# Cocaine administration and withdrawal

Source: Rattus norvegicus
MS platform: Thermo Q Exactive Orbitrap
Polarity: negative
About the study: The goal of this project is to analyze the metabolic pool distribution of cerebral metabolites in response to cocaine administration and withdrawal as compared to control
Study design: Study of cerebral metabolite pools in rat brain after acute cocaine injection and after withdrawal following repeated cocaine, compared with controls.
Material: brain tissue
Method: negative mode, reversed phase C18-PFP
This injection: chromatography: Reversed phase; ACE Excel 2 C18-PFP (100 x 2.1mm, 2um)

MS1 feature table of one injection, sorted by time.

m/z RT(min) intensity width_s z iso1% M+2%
355.2 1.97 7.9e3 4 - - -
574.4 1.97 6.5e3 2 - - -
349.2 1.97 6.5e3 2 - - -
201.1 1.97 6.1e3 3 - - -
803.3 1.97 5.9e3 3 - - -
711.3 1.97 5.5e3 3 - - -
358.1 1.97 1.7e4 2 - - -
219.1 1.97 1.0e4 2 - - -
387.2 1.97 7.0e3 5 - - -
388.2 1.97 6.3e3 3 - - -
741.3 1.97 5.9e3 2 1 35 -
279.1 1.97 5.8e3 2 - - -
948.4 1.97 5.7e3 1 - - -
842.3 1.97 5.7e3 2 - - -
178.1 1.98 1.7e4 2 - - -
606.2 1.98 6.8e3 3 - - -
409.3 1.98 5.5e3 3 - - -
489.2 1.99 2.0e4 2 1 14 -
285.1 1.99 6.2e3 3 - - -
430.1 1.99 6.1e3 3 - - -
431.1 1.99 5.6e3 3 - - -
266.0 2.00 2.9e4 2 - - -
134.1 2.00 1.4e4 4 - - -
304.1 2.00 1.0e4 2 - - -
438.2 2.00 7.5e3 2 - - -
533.0 2.00 7.3e3 4 - - -
300.2 2.00 6.6e3 2 - - -
283.1 2.00 9.6e3 3 - - -
488.2 2.00 5.6e3 6 - - -
681.3 2.01 7.4e3 3 1 52 -
186.1 2.01 6.9e3 2 - - -
695.1 2.01 6.3e3 2 - - -
194.1 2.02 2.5e4 2 1 13 -
694.4 2.02 1.8e4 3 1 23 19
267.2 2.02 6.5e3 4 - - -
477.2 2.02 5.9e3 2 - - -
592.2 2.03 1.5e4 2 1 40 16
251.2 2.03 9.9e3 3 - - -
590.3 2.04 1.4e4 2 1 43 -
313.1 2.04 2.7e4 2 - - -
680.3 2.04 2.2e4 3 - - -
475.2 2.04 6.3e3 4 1 48 -
416.1 2.05 4.2e4 2 1 25 -
311.1 2.05 1.6e4 1 1 36 -
178.1 2.05 1.3e4 2 - - -
173.0 2.06 2.8e4 2 - - -
810.2 2.06 2.0e4 2 1 51 22
175.1 2.06 1.5e4 2 - - -
174.1 2.06 1.5e4 2 - - -
406.2 2.06 1.2e4 2 - - -
425.2 2.06 1.0e4 2 1 38 -
438.1 2.06 1.0e4 3 1 44 -
411.2 2.07 1.7e4 3 1 25 -
179.1 2.07 1.1e4 2 - - -
728.4 2.07 1.1e4 2 1 54 -
493.9 2.07 1.0e4 2 1 33 -
930.1 2.07 9.6e3 2 1 43 -
622.2 2.07 7.7e3 2 1 46 -
430.2 2.07 6.1e3 2 1 43 -
777.1 2.07 3.6e4 2 1 42 17
754.1 2.07 2.9e4 2 1 39 20
540.3 2.07 2.1e4 2 1 39 21
776.3 2.07 1.4e4 1 - - -
257.3 2.07 1.3e4 3 - - -
616.2 2.07 7.1e3 2 - - -
182.1 2.08 2.1e4 2 - - -
138.1 2.08 8.0e3 2 - - -
549.2 2.09 2.6e4 2 1 42 -
680.3 2.09 2.4e4 2 - - -
766.1 2.09 1.2e4 3 1 52 -
315.2 2.09 9.0e3 2 1 31 -
571.1 2.09 6.8e3 2 - - -
261.1 2.09 5.8e3 2 - - -
217.1 2.09 5.6e3 2 - - -
395.3 2.10 1.3e4 2 - - -
455.3 2.10 1.0e4 2 1 42 -
129.1 2.10 1.0e4 3 - - -
434.1 2.10 9.3e3 2 - - -
420.3 2.10 5.8e3 3 - - -
488.2 2.11 1.4e4 2 1 27 19
221.2 2.11 9.4e3 3 - - -
314.1 2.11 7.7e3 3 - - -
220.3 2.11 7.3e3 3 - - -
267.2 2.11 7.0e3 4 1 21 -
765.7 2.11 7.0e3 5 - - -
363.1 2.12 3.1e4 2 1 22 -
864.0 2.12 2.0e4 3 1 76 -
537.1 2.12 1.7e4 3 1 40 -
399.1 2.12 1.3e4 2 1 25 -
677.2 2.12 1.3e4 3 1 41 16
164.1 2.12 8.7e3 3 - - -
863.3 2.12 7.1e3 2 - - -
260.1 2.13 2.6e4 2 - - -
675.3 2.13 1.7e4 2 1 58 -
236.1 2.13 1.4e4 3 1 23 -
424.1 2.13 8.2e3 3 - - -
212.1 2.13 7.5e3 2 - - -
539.2 2.13 6.8e3 2 - - -
773.1 2.13 6.3e3 2 - - -
765.0 2.13 6.0e3 3 - - -
576.2 2.14 2.2e4 2 1 37 -
707.1 2.14 1.8e4 3 1 28 -
348.1 2.14 9.7e3 3 - - -
616.1 2.14 6.4e3 2 - - -
288.2 2.14 1.6e4 2 1 22 -
617.1 2.14 8.9e3 2 - - -
898.2 2.14 6.6e3 1 1 69 -
706.2 2.14 6.5e3 2 - - -
867.1 2.14 6.1e3 3 - - -
645.0 2.15 3.3e4 2 1 37 -
735.1 2.15 2.4e4 3 1 30 -
682.3 2.15 1.6e4 3 - - -
378.1 2.15 1.1e4 3 - - -
737.4 2.15 8.5e3 3 - - -
755.0 2.15 6.7e3 2 - - -
877.2 2.15 6.3e3 1 - - -
772.7 2.16 2.7e4 1 - - -
598.1 2.16 2.1e4 2 1 30 -
737.0 2.16 1.9e4 4 - - -
454.2 2.16 1.7e4 2 1 35 -
794.9 2.16 1.1e4 2 - - -
743.9 2.16 1.0e4 2 1 38 -
946.0 2.16 9.0e3 2 - - -
394.1 2.16 8.6e3 2 - - -
738.4 2.16 7.1e3 3 - - -
796.0 2.16 4.6e4 2 1 36 -
194.1 2.16 3.6e4 2 - - -
752.0 2.16 3.5e4 2 1 50 -
392.0 2.16 2.1e4 2 - - -
798.1 2.16 1.9e4 2 - - -
658.1 2.16 9.7e3 4 - - -
587.4 2.16 8.8e3 2 - - -
959.9 2.16 8.0e3 2 - - -
811.8 2.16 7.4e3 2 - - -
922.1 2.16 6.7e3 3 - - -
692.1 2.16 6.4e3 3 - - -
151.1 2.16 6.1e3 3 - - -
725.1 2.16 6.0e3 5 - - -
640.0 2.16 6.0e3 2 - - -
982.9 2.16 5.5e3 4 - - -
395.3 2.17 4.5e4 2 1 43 -
727.0 2.17 2.2e4 2 - - -
603.8 2.17 1.9e4 2 - - -
254.1 2.17 1.5e4 2 - - -
721.4 2.17 1.4e4 2 - - -
520.4 2.17 1.0e4 5 - - -
687.5 2.17 9.9e3 2 - - -
626.2 2.17 9.2e3 4 1 56 -
278.1 2.17 9.2e3 2 - - -
533.4 2.17 6.8e3 3 - - -
668.2 2.17 6.3e3 2 - - -
804.9 2.17 6.1e3 1 - - -
422.1 2.17 5.9e3 2 - - -
647.5 2.18 3.1e4 2 - - -
438.2 2.18 2.2e4 2 - - -
275.2 2.18 2.0e4 2 - - -
253.2 2.18 2.0e4 2 - - -
588.2 2.18 1.4e4 3 - - -
858.2 2.18 1.3e4 2 - - -
596.2 2.18 1.2e4 2 - - -
335.2 2.18 1.2e4 2 - - -
880.4 2.18 1.1e4 2 - - -
686.5 2.18 1.1e4 2 - - -
665.3 2.18 1.0e4 2 - - -
589.2 2.18 9.5e3 2 - - -
891.2 2.18 9.1e3 3 - - -
828.2 2.18 8.9e3 2 - - -
444.3 2.18 7.9e3 5 - - -
922.8 2.18 7.6e3 3 - - -
906.1 2.18 7.4e3 3 - - -
523.5 2.18 7.1e3 2 - - -
670.3 2.18 7.1e3 3 - - -
235.1 2.18 6.5e3 2 - - -
401.2 2.18 6.4e3 4 - - -
600.2 2.18 6.3e3 5 - - -
972.2 2.18 6.3e3 3 - - -
967.3 2.18 5.9e3 3 - - -
595.2 2.18 5.9e3 2 - - -
643.3 2.19 4.4e4 2 - - -
644.3 2.19 3.0e4 2 - - -
415.2 2.19 2.3e4 2 - - -
642.3 2.19 1.6e4 2 - - -
435.3 2.19 1.6e4 2 1 16 -
306.2 2.19 1.2e4 2 - - -
548.1 2.19 1.1e4 3 - - -
660.3 2.19 9.5e3 2 - - -
869.3 2.19 7.9e3 4 1 54 -
664.4 2.19 7.5e3 4 - - -
314.1 2.19 6.9e3 4 - - -
985.8 2.19 6.7e3 4 - - -
659.2 2.19 6.1e3 5 - - -
382.2 2.19 5.8e3 2 - - -
677.9 2.19 5.7e3 3 - - -
434.2 2.19 3.0e4 2 - - -
340.1 2.19 1.9e4 2 - - -
706.0 2.19 1.7e4 2 - - -
637.4 2.19 1.6e4 2 - - -
864.3 2.19 1.5e4 2 1 46 -
848.1 2.19 1.3e4 2 1 66 -
616.0 2.19 1.2e4 2 - - -
651.3 2.19 8.6e3 4 1 51 -
341.2 2.19 8.3e3 2 - - -
869.5 2.19 8.1e3 3 1 52 -
135.0 2.19 7.7e3 19 - - -
316.3 2.19 7.4e3 4 - - -
433.3 2.19 7.2e3 3 - - -
532.4 2.19 6.7e3 3 - - -
287.2 2.19 6.5e3 3 - - -
559.3 2.19 6.5e3 3 - - -
469.3 2.19 5.9e3 5 - - -
328.2 2.19 5.5e3 5 - - -
551.2 2.20 4.5e4 2 1 46 -
844.2 2.20 2.0e4 2 1 41 24
339.3 2.20 1.9e4 2 - - -
349.2 2.20 1.5e4 2 - - -
632.2 2.20 1.3e4 3 - - -
249.0 2.20 1.3e4 2 - - -
302.3 2.20 1.2e4 2 - - -
350.2 2.20 1.1e4 2 1 35 -
300.4 2.20 1.0e4 3 - - -
116.1 2.20 8.8e3 2 - - -
733.1 2.20 8.5e3 4 - - -
843.0 2.20 8.3e3 3 - - -
905.0 2.20 7.8e3 3 - - -
174.1 2.20 7.6e3 2 - - -
279.2 2.20 7.0e3 2 - - -
726.2 2.20 6.8e3 2 - - -
803.2 2.20 6.4e3 3 - - -
97.0 2.20 5.9e3 5 - - -
178.1 2.20 2.2e4 3 - - -
301.1 2.20 2.1e4 2 - - -
630.4 2.20 1.8e4 3 1 47 -
172.2 2.20 1.5e4 2 - - -
505.0 2.20 1.0e4 3 - - -
162.0 2.20 8.9e3 2 - - -
250.1 2.20 8.4e3 4 - - -
927.3 2.20 7.8e3 3 - - -
473.2 2.20 7.4e3 4 - - -
463.1 2.20 6.9e3 6 - - -
753.9 2.20 6.8e3 6 - - -
281.2 2.20 6.3e3 3 - - -
705.4 2.20 5.9e3 3 - - -
877.2 2.20 5.9e3 4 - - -
669.1 2.20 5.8e3 5 - - -
305.3 2.20 5.7e3 3 - - -
696.4 2.20 5.6e3 4 - - -
258.1 2.21 3.4e4 2 1 23 -
445.0 2.21 3.4e4 2 1 21 -
260.2 2.21 3.2e4 2 1 25 10
420.2 2.21 3.0e4 2 1 27 -
458.1 2.21 2.4e4 2 - - -
860.2 2.21 2.3e4 2 1 32 -
330.2 2.21 2.0e4 3 1 29 -
724.0 2.21 1.7e4 2 - - -
464.0 2.21 1.6e4 2 1 19 -
673.2 2.21 1.2e4 2 1 52 -
862.3 2.21 8.4e3 3 - - -
265.2 2.21 7.7e3 2 - - -
298.2 2.21 7.1e3 2 - - -
197.1 2.21 6.8e3 6 - - -
878.6 2.21 6.6e3 3 - - -
854.4 2.21 6.5e3 3 1 72 -
694.5 2.21 6.4e3 2 - - -
881.3 2.21 6.2e3 5 - - -
524.2 2.21 6.0e3 2 - - -
781.0 2.21 6.0e3 3 - - -
780.1 2.21 5.9e3 3 - - -
475.2 2.21 5.9e3 3 - - -
539.2 2.21 5.9e3 5 - - -
671.1 2.21 5.8e3 3 - - -
688.7 2.21 5.7e3 5 - - -
951.3 2.21 5.5e3 3 1 61 -
738.7 2.21 5.4e3 3 - - -
276.1 2.22 9.4e3 2 - - -
527.1 2.22 6.9e3 4 - - -
502.2 2.22 6.0e3 2 - - -
653.3 2.22 5.8e3 3 - - -
297.1 2.24 2.3e4 2 - - -
655.0 2.24 9.6e3 4 - - -
560.0 2.24 6.3e3 4 - - -
737.2 2.24 6.4e3 2 - - -
736.1 2.24 5.8e3 6 - - -
416.2 2.25 3.8e4 2 1 38 -
712.9 2.25 3.2e4 2 1 41 24
712.3 2.25 9.9e3 4 - - -
378.2 2.25 9.6e3 2 - - -
396.2 2.25 9.1e3 7 - - -
454.1 2.25 7.5e3 2 - - -
461.2 2.25 7.2e3 2 1 46 -
735.2 2.25 6.9e3 1 - - -
651.0 2.25 6.8e3 2 - - -
774.2 2.25 6.7e3 2 - - -
584.2 2.25 6.0e3 2 - - -
795.1 2.25 5.7e3 3 - - -
227.2 2.26 9.4e3 3 1 23 -
836.9 2.26 6.1e3 5 - - -
373.2 2.27 1.3e4 2 - - -
122.0 2.27 9.1e3 2 - - -
414.2 2.27 7.6e3 2 - - -
782.4 2.27 6.5e3 3 - - -
783.1 2.27 5.9e3 3 - - -
455.2 2.27 1.9e4 2 1 40 -
367.1 2.27 9.2e3 3 - - -
607.3 2.27 7.2e3 6 - - -
892.9 2.27 6.3e3 4 - - -
609.1 2.27 6.0e3 5 - - -
282.1 2.28 1.8e4 2 - - -
271.1 2.28 8.0e3 2 - - -
352.2 2.28 7.5e3 2 - - -
498.9 2.29 4.7e4 1 1 29 -
172.1 2.29 2.7e4 2 1 22 -
701.6 2.29 2.1e4 2 1 30 -
192.0 2.29 1.4e4 2 - - -
521.2 2.29 9.1e3 3 - - -
288.9 2.29 7.3e3 2 - - -
809.5 2.29 6.9e3 3 - - -
787.2 2.29 5.6e3 4 - - -
423.2 2.30 4.5e4 2 1 21 11
784.2 2.30 2.4e4 2 1 30 -
862.9 2.30 7.4e3 3 - - -
862.5 2.31 1.3e4 3 - - -
817.2 2.31 7.3e3 2 - - -
932.2 2.31 7.2e3 3 1 75 -
807.1 2.31 6.9e3 2 - - -
450.3 2.31 1.8e4 4 - - -
384.2 2.31 9.8e3 3 1 39 -
397.2 2.31 9.5e3 2 - - -
269.1 2.31 7.0e3 2 - - -
831.3 2.31 6.6e3 3 - - -
818.3 2.31 6.6e3 3 - - -
389.0 2.32 2.3e4 2 1 29 -
815.4 2.32 9.1e3 3 - - -
876.3 2.32 5.7e3 3 - - -
679.9 2.33 8.8e3 2 - - -
550.3 2.33 8.8e3 3 - - -
416.1 2.33 8.3e3 2 - - -
506.2 2.33 7.5e3 3 - - -
853.3 2.33 7.4e3 3 - - -
721.4 2.33 6.4e3 3 - - -
149.0 2.33 6.2e3 4 - - -
287.1 2.33 5.7e3 11 - - -
417.2 2.34 8.3e3 3 - - -
299.2 2.34 8.1e3 3 - - -
244.0 2.34 8.1e3 3 - - -
376.2 2.34 6.0e3 2 - - -
253.2 2.34 5.6e3 5 - - -
258.1 2.35 2.1e4 2 1 21 -
233.1 2.35 1.2e4 2 - - -
398.2 2.35 7.9e3 4 - - -
694.1 2.35 6.8e3 2 - - -
972.4 2.36 6.8e3 2 1 39 -
283.3 2.37 5.6e3 30 - - -
221.2 2.37 5.6e3 4 - - -
373.2 2.37 1.3e4 4 1 30 -
801.3 2.37 1.1e4 6 - - -
971.4 2.37 6.4e3 4 - - -
122.0 2.38 4.5e4 2 - - -
248.0 2.38 2.2e4 2 1 19 12
668.1 2.38 7.5e3 2 - - -
812.4 2.38 5.7e3 2 - - -
802.9 2.38 5.6e3 2 - - -
792.8 2.38 5.6e3 3 - - -
389.1 2.39 4.7e4 2 1 19 7
326.1 2.39 1.7e4 3 - - -
330.2 2.39 1.0e4 2 - - -
310.1 2.39 7.5e3 2 - - -
272.1 2.39 7.4e3 2 - - -
765.2 2.39 6.9e3 2 1 58 -
325.1 2.40 1.2e4 2 - - -
484.1 2.40 7.6e3 2 - - -
802.2 2.40 6.3e3 4 - - -
535.4 2.40 5.5e3 3 1 50 -
466.2 2.41 1.1e4 2 - - -
383.3 2.41 8.9e3 2 - - -
648.2 2.41 7.9e3 3 1 60 -
572.2 2.41 7.0e3 4 - - -
465.2 2.41 6.4e3 2 - - -
354.2 2.41 1.2e4 2 1 35 -
729.1 2.41 1.1e4 4 - - -
458.1 2.41 1.0e4 2 1 46 -
279.2 2.41 9.6e3 2 - - -
269.1 2.42 4.6e4 2 1 16 -
728.7 2.42 8.7e3 5 - - -
795.4 2.42 7.5e3 5 - - -
413.2 2.42 6.3e3 5 - - -
463.3 2.43 9.8e3 2 1 32 -
852.1 2.43 8.7e3 4 1 73 -
260.1 2.44 3.4e4 2 - - -
322.1 2.44 2.1e4 2 1 19 -
370.2 2.44 1.4e4 2 1 26 -
919.6 2.44 8.1e3 2 1 77 -
796.2 2.44 7.1e3 6 1 36 -
397.2 2.44 5.6e3 3 - - -
327.1 2.45 1.0e4 2 - - -
314.2 2.45 9.7e3 3 - - -
373.1 2.45 8.9e3 3 - - -
315.1 2.45 6.4e3 3 - - -
793.2 2.45 5.8e3 5 1 57 -
580.3 2.45 1.2e4 3 1 48 -
288.1 2.45 6.9e3 2 - - -
